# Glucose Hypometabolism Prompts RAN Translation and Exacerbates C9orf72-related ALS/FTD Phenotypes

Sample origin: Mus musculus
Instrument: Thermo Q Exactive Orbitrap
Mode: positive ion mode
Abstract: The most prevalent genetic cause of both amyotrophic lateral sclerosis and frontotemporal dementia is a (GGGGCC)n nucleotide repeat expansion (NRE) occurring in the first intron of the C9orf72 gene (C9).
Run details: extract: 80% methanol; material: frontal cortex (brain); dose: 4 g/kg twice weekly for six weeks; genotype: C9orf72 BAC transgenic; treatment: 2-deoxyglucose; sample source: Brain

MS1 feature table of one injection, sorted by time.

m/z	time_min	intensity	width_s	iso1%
198.052	12.09	7.4e4	8	-
257.041	12.09	6.6e4	11	-
389.131	12.09	5.3e4	11	-
198.019	12.09	4.6e4	6	-
98.060	12.09	3.9e4	151	-
296.097	12.09	3.2e4	24	-
253.179	12.09	2.6e4	12	-
198.029	12.10	2.6e5	12	-
330.071	12.10	2.6e5	17	15
285.120	12.10	1.3e5	27	-
198.025	12.10	1.2e5	14	-
304.160	12.10	1.1e5	11	-
308.071	12.10	8.9e4	15	-
347.024	12.10	8.1e4	12	-
395.066	12.10	8.0e4	16	-
79.989	12.10	6.1e4	16	-
239.031	12.10	5.8e4	12	-
213.047	12.10	5.4e4	6	-
550.107	12.10	3.6e4	6	-
198.075	12.10	3.5e4	16	-
212.042	12.12	1.8e5	10	-
128.081	12.12	3.8e4	25	-
182.081	12.12	3.5e4	36	-
219.097	12.14	2.3e5	12	-
221.076	12.14	1.9e5	16	-
132.065	12.14	6.5e4	121	-
124.075	12.14	6.3e4	372	-
263.123	12.14	3.7e4	7	-
405.198	12.14	3.7e4	17	-
140.001	12.14	3.7e4	24	-
176.091	12.14	3.5e4	111	-
235.992	12.14	3.3e4	16	-
140.081	12.14	3.3e4	332	-
400.243	12.17	9.5e4	38	-
284.078	12.17	7.7e4	19	-
569.054	12.17	6.4e4	12	-
112.075	12.17	5.0e4	361	-
251.184	12.17	4.0e4	326	-
278.097	12.17	3.7e4	11	-
163.125	12.17	3.1e4	21	-
